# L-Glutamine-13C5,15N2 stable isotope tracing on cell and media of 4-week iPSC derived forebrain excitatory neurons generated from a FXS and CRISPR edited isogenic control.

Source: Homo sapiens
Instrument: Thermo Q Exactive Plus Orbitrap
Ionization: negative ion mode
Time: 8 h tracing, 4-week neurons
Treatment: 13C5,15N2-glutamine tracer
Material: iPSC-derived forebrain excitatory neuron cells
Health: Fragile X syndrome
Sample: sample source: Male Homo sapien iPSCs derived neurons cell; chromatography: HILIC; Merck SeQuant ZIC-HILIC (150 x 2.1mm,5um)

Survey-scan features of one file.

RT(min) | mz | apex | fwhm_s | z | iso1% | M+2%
2.26 | 433.017 | 1.4e5 | 11 | - | - | -
2.26 | 507.057 | 1.3e5 | 17 | - | - | -
2.26 | 396.088 | 1.1e5 | 13 | - | - | -
2.27 | 395.066 | 1.3e5 | 16 | - | - | -
2.29 | 167.045 | 1.8e5 | 9 | - | - | -
2.29 | 147.075 | 1.8e5 | 13 | - | - | -
2.29 | 125.054 | 1.6e5 | 19 | - | - | -
2.29 | 307.113 | 2.6e5 | 7 | 1 | 10 | -
2.31 | 126.019 | 2.3e5 | 30 | - | - | -
2.31 | 112.998 | 1.8e5 | 10 | - | - | -
2.31 | 201.041 | 1.4e5 | 14 | - | - | -
2.31 | 126.055 | 1.3e5 | 11 | - | - | -
2.34 | 242.176 | 3.7e5 | 6 | 1 | 8 | -
2.34 | 121.028 | 3.6e5 | 7 | - | - | -
2.34 | 96.019 | 1.3e5 | 7 | - | - | -
2.34 | 257.240 | 1.1e5 | 4 | - | - | -
2.36 | 129.091 | 4.1e5 | 20 | - | - | -
2.38 | 241.084 | 5.5e5 | 9 | - | - | -
2.38 | 226.073 | 4.5e5 | 20 | - | - | -
2.38 | 187.073 | 3.6e5 | 27 | - | - | -
2.38 | 131.043 | 3.1e5 | 37 | - | - | -
2.38 | 106.044 | 3.1e5 | 14 | - | - | -
2.38 | 215.068 | 2.9e5 | 32 | - | - | -
2.38 | 189.089 | 2.9e5 | 20 | - | - | -
2.38 | 124.014 | 2.8e5 | 32 | - | - | -
2.38 | 186.067 | 2.6e5 | 9 | - | - | -
2.38 | 214.109 | 2.6e5 | 26 | - | - | -
2.38 | 186.041 | 2.5e5 | 30 | - | - | -
2.38 | 139.061 | 2.5e5 | 24 | - | - | -
2.38 | 164.065 | 2.4e5 | 26 | - | - | -
2.38 | 208.062 | 2.3e5 | 30 | - | - | -
2.38 | 144.043 | 2.1e5 | 13 | - | - | -
2.38 | 215.105 | 2.1e5 | 24 | - | - | -
2.38 | 148.070 | 2.1e5 | 33 | - | - | -
2.38 | 199.098 | 2.0e5 | 31 | - | - | -
2.38 | 205.109 | 1.8e5 | 9 | - | - | -
2.38 | 190.081 | 1.8e5 | 17 | - | - | -
2.38 | 145.059 | 1.6e5 | 19 | - | - | -
2.38 | 269.080 | 1.6e5 | 7 | - | - | -
2.38 | 198.042 | 1.6e5 | 16 | - | - | -
2.38 | 129.045 | 1.5e5 | 13 | - | - | -
2.38 | 106.016 | 1.5e5 | 13 | - | - | -
2.38 | 148.087 | 1.5e5 | 10 | - | - | -
2.38 | 82.048 | 1.4e5 | 16 | - | - | -
2.38 | 312.122 | 1.4e5 | 4 | - | - | -
2.38 | 103.029 | 1.3e5 | 10 | - | - | -
2.38 | 299.127 | 1.2e5 | 4 | - | - | -
2.38 | 310.143 | 1.2e5 | 4 | - | - | -
2.38 | 261.111 | 1.1e5 | 7 | - | - | -
2.38 | 317.127 | 1.1e5 | 4 | - | - | -
2.38 | 333.122 | 9.8e4 | 4 | - | - | -
2.39 | 243.100 | 5.3e5 | 14 | - | - | -
2.39 | 255.100 | 4.8e5 | 20 | - | - | -
2.39 | 252.100 | 4.2e5 | 7 | - | - | -
2.39 | 242.105 | 4.0e5 | 20 | - | - | -
2.39 | 232.084 | 3.8e5 | 14 | - | - | -
2.39 | 269.116 | 3.5e5 | 6 | - | - | -
2.39 | 222.078 | 2.9e5 | 14 | - | - | -
2.39 | 278.116 | 2.5e5 | 20 | - | - | -
2.39 | 246.100 | 2.3e5 | 10 | - | - | -
2.39 | 415.140 | 2.3e5 | 7 | 1 | 23 | -
2.39 | 253.121 | 1.7e5 | 20 | - | - | -
2.39 | 283.132 | 1.6e5 | 6 | - | - | -
2.39 | 271.132 | 1.4e5 | 13 | - | - | -
2.39 | 283.095 | 1.2e5 | 6 | - | - | -
2.39 | 279.100 | 1.2e5 | 6 | - | - | -
2.39 | 247.095 | 9.9e4 | 6 | - | - | -
2.39 | 307.133 | 9.6e4 | 7 | - | - | -
2.41 | 237.089 | 6.0e5 | 20 | - | - | -
2.41 | 239.105 | 5.2e5 | 20 | - | - | -
2.41 | 224.094 | 4.9e5 | 20 | - | - | -
2.41 | 229.084 | 4.8e5 | 20 | - | - | -
2.41 | 170.046 | 4.8e5 | 27 | - | - | -
2.41 | 223.074 | 4.2e5 | 20 | - | - | -
2.41 | 251.105 | 3.5e5 | 20 | - | - | -
2.41 | 136.014 | 3.5e5 | 27 | - | - | -
2.41 | 217.073 | 3.4e5 | 26 | - | - | -
2.41 | 266.116 | 3.1e5 | 11 | - | - | -
2.41 | 176.093 | 2.9e5 | 14 | - | - | -
2.41 | 178.073 | 2.9e5 | 31 | - | - | -
2.41 | 199.081 | 2.7e5 | 17 | - | - | -
2.41 | 92.013 | 2.6e5 | 20 | - | - | -
2.41 | 204.052 | 2.6e5 | 10 | - | - | -
2.41 | 123.038 | 2.6e5 | 26 | - | - | -
2.41 | 215.057 | 2.6e5 | 27 | - | - | -
2.41 | 195.067 | 2.3e5 | 26 | - | - | -
2.41 | 179.093 | 2.3e5 | 29 | - | - | -
2.41 | 128.932 | 2.1e5 | 9 | - | - | -
2.41 | 226.084 | 2.1e5 | 10 | - | - | -
2.41 | 120.032 | 1.9e5 | 14 | - | - | -
2.41 | 174.030 | 1.9e5 | 22 | - | - | -
2.41 | 148.014 | 1.8e5 | 36 | - | - | -
2.41 | 173.065 | 1.8e5 | 23 | - | - | -
2.41 | 178.081 | 1.6e5 | 13 | - | - | -
2.41 | 93.019 | 1.5e5 | 10 | - | - | -
2.41 | 203.068 | 1.5e5 | 7 | - | - | -
2.41 | 297.111 | 1.4e5 | 4 | - | - | -
2.41 | 298.106 | 1.4e5 | 6 | - | - | -
2.41 | 232.120 | 1.3e5 | 9 | - | - | -
2.41 | 174.086 | 1.3e5 | 16 | - | - | -
